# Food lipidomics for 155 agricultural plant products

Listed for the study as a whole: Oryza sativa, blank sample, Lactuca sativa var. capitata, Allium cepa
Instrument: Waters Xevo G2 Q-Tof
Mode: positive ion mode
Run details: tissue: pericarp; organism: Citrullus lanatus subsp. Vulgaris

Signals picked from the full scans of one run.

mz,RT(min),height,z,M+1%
724.654,6.55,4.1e2,-,-
551.533,6.55,4.1e2,1,55
810.685,6.55,4.1e2,-,-
773.288,6.56,8.1e2,-,-
523.531,6.56,6.0e2,-,-
873.504,6.56,5.5e2,-,-
767.632,6.56,3.2e2,-,-
775.270,6.56,5.3e2,1,41
167.036,6.56,5.0e2,-,-
429.371,6.56,4.0e2,-,-
878.630,6.56,3.6e2,-,-
786.644,6.56,3.6e2,-,-
886.742,6.56,3.3e2,-,-
751.601,6.56,3.2e2,-,-
774.278,6.56,8.5e2,-,-
957.773,6.56,6.5e2,-,-
981.763,6.56,4.4e2,-,-
301.223,6.56,4.3e2,-,-
1057.780,6.57,5.8e2,1,60
207.154,6.57,3.9e2,-,-
139.122,6.57,3.8e2,-,-
128.107,6.57,9.1e2,-,-
694.638,6.57,4.6e2,-,-
137.109,6.57,3.5e2,-,-
884.729,6.57,3.4e2,-,-
873.607,6.58,9.9e2,-,-
756.547,6.58,8.7e2,-,-
751.633,6.58,7.8e2,-,-
783.651,6.58,6.6e2,-,-
125.106,6.58,5.4e2,-,-
873.716,6.58,4.5e2,-,-
824.711,6.58,3.1e2,-,-
757.557,6.58,7.9e2,-,-
714.500,6.58,5.6e2,-,-
413.793,6.58,4.2e2,-,-
506.510,6.58,3.6e2,-,-
982.783,6.59,6.2e2,1,28
782.567,6.59,5.1e2,-,-
1445.950,6.59,3.5e2,-,-
1056.792,6.59,9.0e2,-,-
782.584,6.59,7.5e2,-,-
1032.826,6.59,4.1e2,-,-
158.155,6.59,3.4e2,-,-
772.282,6.60,7.5e2,-,-
1071.755,6.60,6.4e2,-,-
151.124,6.60,6.2e2,-,-
786.601,6.60,5.3e2,1,61
392.284,6.60,5.3e2,-,-
875.553,6.60,3.7e2,-,-
149.931,6.60,1.4e3,-,-
784.656,6.60,9.3e2,-,-
171.149,6.60,7.6e2,-,-
1057.821,6.60,6.6e2,-,-
450.362,6.61,4.5e2,-,-
664.668,6.61,3.1e2,-,-
1446.929,6.61,4.9e2,-,-
786.583,6.61,4.2e2,-,-
892.509,6.61,3.4e2,-,-
142.123,6.61,5.7e2,-,-
754.751,6.61,3.8e2,-,-
784.546,6.61,3.7e2,-,-
147.931,6.62,1.4e3,-,-
1002.812,6.62,6.5e2,-,-
681.671,6.62,5.8e2,-,-
872.735,6.62,5.5e2,-,-
694.646,6.62,5.4e2,-,-
760.584,6.62,5.0e2,-,-
884.719,6.62,4.6e2,-,-
139.118,6.62,4.4e2,-,-
190.960,6.62,1.0e3,-,-
782.642,6.62,7.7e2,-,-
754.724,6.62,7.4e2,-,-
826.685,6.62,5.4e2,-,-
866.668,6.62,5.3e2,-,-
784.594,6.62,3.9e2,-,-
1465.027,6.62,3.5e2,-,-
782.658,6.63,1.1e3,-,-
844.685,6.63,8.7e2,-,-
1002.794,6.63,7.0e2,-,-
903.771,6.63,5.9e2,-,-
1005.746,6.63,5.8e2,-,-
1032.787,6.63,5.4e2,-,-
888.782,6.63,4.2e2,-,-
129.103,6.63,4.0e2,-,-
892.548,6.63,5.1e2,-,-
1033.819,6.63,4.9e2,-,-
1039.804,6.64,4.7e2,-,-
688.479,6.64,4.1e2,-,-
780.651,6.64,4.0e2,-,-
139.126,6.64,4.0e2,-,-
881.652,6.64,3.8e2,-,-
199.175,6.64,3.5e2,-,-
554.454,6.65,6.7e2,-,-
171.145,6.65,6.1e2,-,-
1076.814,6.65,1.0e3,-,-
889.763,6.65,5.9e2,-,-
142.123,6.65,5.1e2,-,-
1078.860,6.65,4.3e2,-,-
874.742,6.65,4.1e2,-,-
1002.826,6.66,7.1e2,1,38
1038.831,6.66,5.2e2,-,-
427.384,6.66,4.7e2,-,-
757.567,6.66,3.4e2,-,-
151.121,6.66,3.1e2,-,-
1076.830,6.66,1.3e3,1,61
863.749,6.66,5.1e2,-,-
947.745,6.66,4.6e2,-,-
795.621,6.66,4.2e2,-,-
111.091,6.66,3.6e2,-,-
779.641,6.66,3.3e2,-,-
1463.979,6.67,1.2e3,1,45
893.547,6.67,7.8e2,-,-
888.767,6.67,6.4e2,-,-
301.216,6.67,5.7e2,-,-
1027.827,6.67,4.7e2,-,-
934.772,6.67,4.1e2,-,-
867.678,6.67,3.9e2,-,-
338.338,6.67,3.7e2,-,-
930.770,6.67,3.6e2,-,-
844.662,6.67,3.4e2,-,-
125.111,6.67,3.3e2,-,-
902.773,6.67,7.2e2,1,91
921.753,6.67,5.9e2,1,63
338.342,6.67,4.2e2,-,-
794.624,6.68,3.7e2,1,51
139.122,6.68,3.7e2,-,-
759.555,6.68,3.2e2,-,-
780.540,6.69,5.3e2,-,-
786.599,6.69,4.6e2,-,-
1002.809,6.69,4.1e2,-,-
199.172,6.69,5.7e2,-,-
892.534,6.69,5.2e2,-,-
886.733,6.69,4.5e2,-,-
779.647,6.69,3.7e2,-,-
183.151,6.70,9.6e2,-,-
894.537,6.70,5.9e2,-,-
760.566,6.70,5.1e2,1,31
873.562,6.70,7.7e2,-,-
563.527,6.70,5.0e2,-,-
554.443,6.70,4.8e2,-,-
844.698,6.70,3.8e2,-,-
910.762,6.70,3.2e2,-,-
922.750,6.70,5.7e2,-,-
1032.778,6.70,4.9e2,-,-
825.688,6.70,4.0e2,1,76
125.106,6.71,5.7e2,-,-
392.282,6.71,5.5e2,-,-
895.546,6.71,4.8e2,-,-
207.159,6.71,4.6e2,-,-
1054.865,6.71,4.1e2,-,-
750.624,6.72,1.3e3,-,-
170.132,6.72,1.2e3,-,-
1462.993,6.72,8.6e2,-,-
409.383,6.72,5.5e2,-,-
183.148,6.72,7.6e2,-,-
1031.766,6.72,6.8e2,-,-
151.126,6.72,5.4e2,-,-
948.754,6.72,3.4e2,-,-
929.618,6.73,6.7e2,-,-
947.776,6.73,6.6e2,-,-
922.723,6.73,3.5e2,-,-
199.167,6.73,4.8e2,-,-
279.159,6.73,4.5e2,-,-
450.359,6.73,3.8e2,1,44
429.369,6.73,3.2e2,-,-
1028.816,6.74,6.3e2,-,-
892.552,6.74,4.9e2,-,-
671.587,6.74,4.0e2,-,-
149.932,6.74,1.2e3,-,-
301.217,6.74,5.9e2,-,-
750.616,6.74,1.3e3,-,-
751.599,6.74,7.7e2,-,-
171.149,6.74,7.5e2,-,-
780.541,6.74,4.7e2,-,-
552.431,6.74,4.7e2,-,-
409.377,6.74,4.0e2,-,-
758.566,6.75,1.4e3,-,-
188.958,6.75,1.2e3,-,-
188.946,6.75,4.9e2,-,-
795.616,6.75,4.2e2,-,-
167.035,6.75,4.3e2,-,-
779.657,6.75,4.0e2,-,-
749.581,6.76,4.9e2,-,-
596.602,6.76,3.5e2,-,-
947.756,6.76,3.4e2,1,86
241.204,6.76,3.3e2,-,-
908.529,6.76,3.2e2,-,-
190.958,6.77,1.0e3,-,-
696.683,6.77,6.0e2,-,-
760.589,6.77,3.2e2,-,-
1465.013,6.77,6.9e2,-,-
171.152,6.77,6.2e2,-,-
151.123,6.77,5.9e2,-,-
1059.819,6.77,4.1e2,-,-
782.561,6.77,3.5e2,-,-
670.617,6.78,5.5e2,-,-
623.602,6.78,5.4e2,-,-
756.557,6.79,6.9e2,-,-
171.145,6.79,6.4e2,-,-
114.091,6.79,5.8e2,-,-
